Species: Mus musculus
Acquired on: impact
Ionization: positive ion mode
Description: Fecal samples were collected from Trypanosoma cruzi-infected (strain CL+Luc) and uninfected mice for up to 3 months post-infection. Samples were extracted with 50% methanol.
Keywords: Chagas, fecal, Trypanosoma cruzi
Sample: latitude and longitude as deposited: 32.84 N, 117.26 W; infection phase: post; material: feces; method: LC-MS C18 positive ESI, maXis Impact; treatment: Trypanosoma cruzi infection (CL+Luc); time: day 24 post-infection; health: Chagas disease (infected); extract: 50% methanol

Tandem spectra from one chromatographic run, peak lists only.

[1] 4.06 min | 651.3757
86.102 35
229.158 34
264.126 58
282.137 90
311.179 40
339.173 34
341.187 52
359.200 100
369.184 46
377.210 43
387.194 84
395.221 34
482.267 34
500.278 42

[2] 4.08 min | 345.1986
273.171 100
274.174 12

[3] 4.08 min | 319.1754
106.069 4
124.080 4
134.065 19
135.071 8
136.080 4
148.080 100
149.085 12
166.091 62
167.093 5
176.075 17
194.085 71
195.088 5
259.148 6

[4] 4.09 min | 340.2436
59.058 7
85.071 9
103.080 30
119.092 5
121.106 7
130.070 15
131.075 100
135.123 5
145.107 5
147.123 6
149.102 5
157.107 5
164.076 8
273.171 5

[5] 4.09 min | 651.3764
86.101 33
116.074 32
229.159 35
263.143 32
264.127 53
282.138 66
341.188 52
359.198 100
369.183 37
377.209 30
387.196 64
516.189 47
534.201 35
552.209 54

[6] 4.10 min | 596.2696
126.026 17
199.153 5
208.068 13
209.136 5
213.167 6
227.147 13
319.245 15
337.255 46
338.258 12
462.269 100
463.272 29
464.270 8
478.264 6
480.278 9

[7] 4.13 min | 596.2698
126.026 15
199.152 6
208.068 11
209.137 5
213.167 6
227.147 11
227.183 5
319.245 15
337.255 46
338.259 12
462.269 100
463.273 30
464.271 8
480.280 9

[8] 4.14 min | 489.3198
86.101 30
116.076 23
120.086 54
121.087 5
229.159 23
233.168 100
234.172 20
261.163 53
262.168 11
374.247 4

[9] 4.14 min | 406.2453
86.102 28
95.091 7
100.080 22
101.077 8
112.118 28
120.085 10
126.130 8
135.121 8
136.080 18
145.106 9
169.138 58
213.163 100
214.167 10
293.113 11

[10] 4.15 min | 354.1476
199.116 4
211.116 19
227.110 100
228.115 15
229.126 47
230.130 7

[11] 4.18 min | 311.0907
92.054 20
108.049 35
154.066 10
155.073 8
156.016 42
156.081 100
157.084 6
173.063 8
218.027 7
230.084 5
245.107 12

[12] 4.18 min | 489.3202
86.102 44
116.076 26
120.085 53
121.089 7
138.097 8
168.069 9
229.159 26
233.168 100
234.172 21
261.163 61
262.168 11
263.143 11
345.148 17
349.142 12

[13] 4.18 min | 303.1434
107.089 10
124.080 8
135.123 7
146.064 100
159.120 6
174.059 6
180.105 24
212.097 13
227.124 9
229.136 6
240.095 8
241.101 8
255.116 26
257.133 19

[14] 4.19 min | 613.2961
126.027 7
319.246 7
337.256 26
338.259 9
360.168 7
462.270 100
463.272 29
464.268 7
466.235 18
467.240 60
468.246 35
469.253 23
480.280 20
592.324 23

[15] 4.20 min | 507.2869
85.034 13
119.089 10
126.026 38
137.101 12
144.107 15
175.153 16
185.137 12
203.147 24
221.157 50
222.161 9
346.171 9
381.277 14
382.262 100
383.266 25

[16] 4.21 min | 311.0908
92.054 18
108.049 33
141.059 4
154.065 9
155.072 8
156.016 28
156.081 100
157.084 6
173.063 8
218.027 10
245.107 9

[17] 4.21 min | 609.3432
343.168 10
344.174 10
359.163 100
360.166 30
456.253 8
462.268 24
466.236 90
467.241 57
468.249 33
482.232 7
484.245 13
485.252 19
591.318 32
592.323 12

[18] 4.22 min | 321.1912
83.091 15
108.086 73
126.096 29
134.100 7
136.080 80
148.080 12
150.096 100
151.099 9
166.090 8
168.107 70
178.090 34
194.084 8
196.101 29
233.168 8

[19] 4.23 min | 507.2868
85.034 15
119.090 9
126.026 42
137.100 12
144.106 16
175.152 19
185.136 15
203.148 21
221.158 49
346.171 8
381.277 13
382.262 100
383.265 24
435.259 7

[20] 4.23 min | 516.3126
126.027 100
147.121 14
159.121 22
161.136 25
199.152 16
208.068 18
213.166 11
319.245 19
337.255 65
338.258 18
355.265 23
462.269 73
463.273 23
480.280 23

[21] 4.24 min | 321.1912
83.090 14
108.086 82
126.095 35
133.103 12
136.080 75
137.083 11
145.107 11
148.079 24
150.096 100
166.090 21
168.107 60
178.090 41
194.085 20
196.101 22

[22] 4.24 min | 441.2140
117.038 5
145.033 33
177.059 100
178.062 12
265.158 11

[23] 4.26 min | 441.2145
117.038 4
145.033 34
149.064 5
177.059 100
178.062 12
265.159 9

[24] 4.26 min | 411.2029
117.038 5
145.033 34
147.049 44
148.052 4
149.063 4
177.059 100
178.062 10
235.148 10
265.158 7

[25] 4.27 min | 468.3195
86.102 6
110.076 51
120.085 5
156.081 100
157.085 10
157.137 10
245.132 4
342.160 6
344.178 6
345.182 5
422.306 11
466.239 5
466.294 7

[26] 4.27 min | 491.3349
86.102 40
116.075 17
120.085 79
123.049 17
184.079 29
185.168 27
233.169 70
249.152 42
261.161 29
263.143 19
279.175 16
351.185 22
410.258 100
411.260 23

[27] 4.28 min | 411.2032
117.038 5
119.054 4
145.033 37
146.036 4
147.048 45
148.052 5
149.064 5
177.059 100
178.062 12
235.148 8
265.158 5

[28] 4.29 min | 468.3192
110.076 47
156.081 100
157.084 11
180.106 6
422.302 10
423.306 4
466.293 4

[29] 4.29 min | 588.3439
86.102 20
120.085 31
199.112 10
199.184 33
214.076 12
227.107 10
227.178 15
263.143 13
297.148 38
343.168 74
344.176 100
345.179 15
467.243 39
468.249 27

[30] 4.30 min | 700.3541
180.108 9
271.146 7
301.160 12
303.172 8
408.160 10
450.171 92
451.178 100
452.180 31
573.240 18
574.243 14
575.252 54
576.259 51
577.264 17
698.323 47

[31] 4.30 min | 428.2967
86.102 8
95.090 8
103.079 11
120.084 15
130.069 7
131.075 100
132.081 11
147.121 8
149.138 8
159.096 18
180.102 7
263.146 7
361.222 13
384.279 18

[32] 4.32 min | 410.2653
85.034 28
123.049 49
145.032 28
147.048 45
149.064 15
163.080 8
177.059 100
177.130 8
178.062 6
221.157 9
235.148 9
249.152 38
250.156 6
351.185 7

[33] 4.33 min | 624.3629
373.178 9
465.225 4
466.235 17
467.240 10
468.249 6
540.006 10
591.319 6
622.029 100

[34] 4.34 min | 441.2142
117.038 4
145.033 32
149.064 4
177.059 100
178.062 11
265.159 9

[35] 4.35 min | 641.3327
287.143 7
329.152 6
345.148 78
346.154 65
347.162 39
348.164 6
412.228 8
466.241 5
470.231 8
471.237 21
472.247 100
473.250 27
474.255 5
639.301 5

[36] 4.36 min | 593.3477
343.169 73
344.176 100
345.179 24
468.252 29
469.258 24
470.262 6
591.320 5

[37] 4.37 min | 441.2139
145.033 30
177.059 100
178.062 11
265.159 8

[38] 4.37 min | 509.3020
85.034 23
126.027 41
144.107 12
177.168 9
195.178 10
259.194 30
297.210 17
325.206 9
330.176 18
343.214 5
348.188 9
383.293 16
384.278 100
385.282 27

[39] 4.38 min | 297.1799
83.091 19
110.064 20
124.080 27
126.096 23
136.080 18
164.076 25
211.127 33
212.133 21
225.143 28
269.132 18
271.147 20
283.146 19
285.162 100
286.168 21

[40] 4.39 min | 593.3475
343.168 100
344.175 89
345.179 19
466.236 5
467.243 5
468.251 21
469.258 17
470.263 5
591.320 16

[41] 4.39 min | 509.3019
85.034 31
121.106 8
126.027 41
144.106 14
195.177 9
255.175 18
259.194 27
297.210 20
325.207 10
330.176 18
348.188 10
383.296 17
384.279 100
385.282 26

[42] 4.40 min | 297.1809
110.065 31
124.082 50
125.087 34
126.095 25
136.080 42
164.076 48
211.126 42
225.142 32
269.135 23
270.134 25
271.147 23
283.148 28
285.165 100
286.165 26

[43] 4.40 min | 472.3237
110.075 12
120.087 11
131.075 100
132.080 10
145.104 10
156.081 15
164.073 18
180.106 49
199.188 11
347.163 10
351.191 10
405.247 20
469.312 27
470.327 11

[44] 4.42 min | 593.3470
343.168 100
344.175 62
345.180 19
466.236 6
467.243 6
468.251 13
469.257 10
470.266 18
591.319 17

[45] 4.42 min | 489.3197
86.102 32
116.075 24
120.085 52
121.089 5
229.159 21
233.169 100
234.172 19
261.163 46
262.167 10

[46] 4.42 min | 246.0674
166.070 5
182.064 13
194.065 6
212.075 6
228.052 100
229.054 12
230.050 5

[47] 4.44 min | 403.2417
331.212 100
332.215 15

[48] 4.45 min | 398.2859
95.091 4
103.080 19
117.095 8
120.087 5
131.075 100
147.086 4
147.119 4
175.133 5
189.116 6
263.089 5
331.213 12
344.259 5
346.275 5

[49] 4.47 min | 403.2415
331.212 100
332.215 16

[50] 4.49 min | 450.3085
95.091 32
109.105 17
110.075 100
136.067 22
137.065 44
156.081 68
271.210 20
279.216 17
287.202 19
320.091 21
404.293 69
405.294 19
447.271 60
448.276 18

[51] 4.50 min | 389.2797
95.091 20
107.090 17
133.105 18
145.106 19
147.122 21
157.105 25
159.121 30
197.137 20
211.151 22
225.167 22
335.239 22
353.250 100
354.257 24
371.261 38

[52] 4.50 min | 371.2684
95.091 34
119.090 34
133.105 49
145.107 49
147.120 35
157.105 40
159.120 49
161.138 34
185.138 33
199.152 33
211.153 32
213.167 31
353.250 100
355.267 36

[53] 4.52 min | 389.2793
95.091 18
107.089 19
119.090 18
145.106 30
147.121 24
157.106 30
159.121 34
185.136 20
197.134 21
211.153 29
335.239 34
353.251 100
354.252 22
371.260 38

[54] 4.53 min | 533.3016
85.034 15
126.027 45
131.090 6
144.106 19
145.106 9
211.152 10
229.162 10
247.173 31
248.176 7
349.203 7
372.187 13
407.293 20
408.278 100
409.280 28

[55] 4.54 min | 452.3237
95.067 9
110.076 100
111.079 9
112.090 9
135.122 8
147.120 9
156.081 87
157.084 8
159.122 8
406.309 57
407.310 28
408.323 10
449.280 8
450.300 24

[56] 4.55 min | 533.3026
85.034 18
95.091 7
126.027 47
131.090 7
144.107 15
145.106 8
163.117 9
211.152 11
229.161 12
247.173 32
372.187 11
407.296 22
408.278 100
409.280 24

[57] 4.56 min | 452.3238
95.092 12
110.075 100
137.065 13
156.081 73
159.120 15
161.137 13
253.201 17
271.211 14
395.294 11
406.309 59
407.308 14
408.323 15
449.279 14
450.296 29

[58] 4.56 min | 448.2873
110.076 10
124.080 8
133.036 4
134.032 7
140.112 5
156.082 9
253.197 8
279.234 4
375.238 100
376.241 19
406.307 5
446.273 7

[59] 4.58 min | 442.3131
103.080 16
105.074 15
131.075 100
137.065 18
145.032 14
149.139 11
159.122 13
175.151 11
177.059 23
197.137 13
260.044 14
351.234 12
371.264 10
375.236 25

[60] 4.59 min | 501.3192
86.101 11
98.102 24
116.076 16
132.085 10
134.100 13
217.174 47
218.177 10
229.157 11
245.168 100
246.173 19
273.164 58
274.166 11
345.148 4

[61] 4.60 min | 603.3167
116.076 12
120.086 8
131.075 7
180.106 6
200.096 19
227.106 17
228.091 11
263.144 33
295.169 12
313.179 100
314.183 17
341.174 30
342.177 7
488.242 8

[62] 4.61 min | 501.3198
86.101 11
98.101 33
116.075 19
132.085 12
134.101 16
145.103 5
217.174 50
218.176 7
229.159 8
245.169 100
246.172 17
273.163 45
274.167 9

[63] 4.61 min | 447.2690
134.030 8
136.066 4
145.107 5
165.098 5
231.053 5
242.033 4
253.198 5
271.211 8
291.200 5
375.238 100
376.241 21
389.252 5
445.259 5

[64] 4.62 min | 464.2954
86.102 24
121.105 22
126.027 50
161.138 30
169.138 24
181.138 52
201.167 26
209.134 23
215.183 38
225.164 100
253.159 25
273.167 19
279.173 23
462.289 21

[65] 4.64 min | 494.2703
126.026 23
149.102 10
173.102 7
199.151 9
208.068 13
209.136 37
227.149 13
333.225 24
351.235 13
419.264 85
420.268 32
476.252 14
491.284 100
492.289 39

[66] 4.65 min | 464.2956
126.027 50
133.105 27
135.122 24
145.106 33
147.121 32
161.136 34
201.166 39
208.066 22
215.184 42
339.274 29
389.217 100
390.223 23
461.239 96
462.243 32

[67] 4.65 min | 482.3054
126.027 29
147.122 8
161.136 9
201.168 18
208.068 12
215.183 13
271.148 11
331.168 30
339.273 12
358.156 24
359.163 100
360.167 19
464.285 24
465.286 8

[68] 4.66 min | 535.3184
85.034 13
121.106 11
126.027 40
137.101 8
144.106 15
213.168 7
231.178 9
249.189 37
250.193 8
351.220 7
374.202 7
409.309 17
410.293 100
411.297 26

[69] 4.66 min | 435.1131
228.052 93
229.059 100
230.062 16
417.093 5

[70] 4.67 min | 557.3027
126.026 35
144.106 28
148.008 100
192.106 91
288.197 20
305.190 30
373.202 28
396.185 19
431.290 19
432.277 93
433.280 28
498.218 37
554.246 50
555.250 28

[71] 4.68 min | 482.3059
126.027 39
161.137 12
163.114 11
201.167 24
208.067 20
215.183 16
271.147 11
331.168 26
339.270 26
358.156 18
359.163 100
360.168 19
464.285 39
465.287 12

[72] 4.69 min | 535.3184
85.034 16
121.106 10
126.027 47
137.101 8
144.106 17
147.122 11
213.168 9
231.178 9
249.189 42
374.202 8
409.308 19
410.293 100
411.296 29
463.290 12

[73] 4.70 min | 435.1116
95.091 18
109.106 15
124.043 16
147.122 17
170.105 15
216.109 29
228.052 100
229.057 100
230.065 25
242.125 16
293.214 18
300.129 20
369.197 23
414.230 20

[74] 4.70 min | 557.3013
120.085 27
126.027 28
137.064 25
144.107 27
145.105 21
148.009 34
177.060 27
190.162 22
192.107 100
267.173 27
305.186 53
432.279 75
554.248 22
555.256 35

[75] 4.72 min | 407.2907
107.089 27
145.106 35
147.121 26
159.121 29
199.153 34
211.152 26
213.167 55
227.146 30
259.174 26
325.257 47
335.239 35
353.252 100
369.245 27
371.261 61

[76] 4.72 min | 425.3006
121.106 19
133.106 17
145.105 26
157.105 16
159.120 33
211.152 20
225.165 20
227.183 100
228.185 17
353.251 78
354.253 17
369.246 17
371.260 99
372.264 24

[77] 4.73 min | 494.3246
161.064 14
165.058 17
245.157 61
246.161 17
258.189 60
277.221 16
287.168 100
288.170 23
304.194 32
312.200 57
313.186 19
330.209 25
376.211 14
412.285 18

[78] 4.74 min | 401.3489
72.087 28
93.075 11
95.091 18
109.106 15
242.177 28
267.234 19
331.212 12
348.293 52
349.298 13
365.320 33
366.304 100
367.306 31
383.329 74
384.318 51

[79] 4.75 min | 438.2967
85.034 57
123.049 93
124.049 16
137.066 14
144.106 18
163.079 21
177.061 12
179.040 35
228.049 11
229.057 15
249.188 25
277.183 100
278.186 20
379.214 27

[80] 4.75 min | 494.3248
134.066 16
136.081 12
186.153 16
245.157 29
258.187 22
277.220 12
287.167 36
304.194 13
312.200 100
313.186 31
330.209 61
331.214 11
376.213 30
412.291 15

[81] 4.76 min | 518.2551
85.034 15
123.049 20
144.105 4
145.106 4
249.188 8
277.182 39
278.189 7
337.259 5
379.213 11
382.203 8
427.108 6
438.289 100
439.290 26
462.271 7

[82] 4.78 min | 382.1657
182.053 100
183.054 4
184.050 4
194.053 29
250.116 74
251.118 11
252.113 4

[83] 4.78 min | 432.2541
100.026 16
120.072 18
139.117 21
145.106 15
146.032 34
159.121 17
170.104 35
216.110 100
217.111 14
242.125 18
385.193 20
403.202 22
414.237 25
429.270 14

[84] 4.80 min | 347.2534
81.075 18
95.090 23
107.091 14
109.106 19
121.106 26
133.106 20
135.122 14
145.106 16
147.122 20
247.209 12
265.219 19
275.204 51
293.214 100
294.219 14

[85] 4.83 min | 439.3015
85.034 24
103.080 21
117.096 4
123.049 42
131.075 100
132.080 5
144.107 5
163.079 7
231.116 9
249.187 9
277.183 32
278.190 7
419.248 7
437.257 5

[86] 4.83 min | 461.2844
389.253 100
390.257 23

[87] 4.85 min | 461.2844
389.254 100
390.257 22

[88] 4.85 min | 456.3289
103.080 21
117.096 4
131.075 100
132.078 7
175.138 4
189.115 5
389.255 42

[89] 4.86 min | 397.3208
109.106 73
133.105 27
145.107 36
147.122 34
151.081 36
157.105 25
159.121 45
173.135 41
177.059 27
253.198 39
271.210 25
285.225 26
379.302 100
380.306 39

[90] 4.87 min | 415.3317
109.106 18
145.106 26
157.104 15
159.121 23
171.121 15
173.137 20
197.135 15
253.198 17
271.207 16
302.144 25
379.303 32
395.291 17
397.312 100
398.315 22

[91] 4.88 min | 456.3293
103.080 25
117.095 6
131.075 100
132.078 7
389.253 51
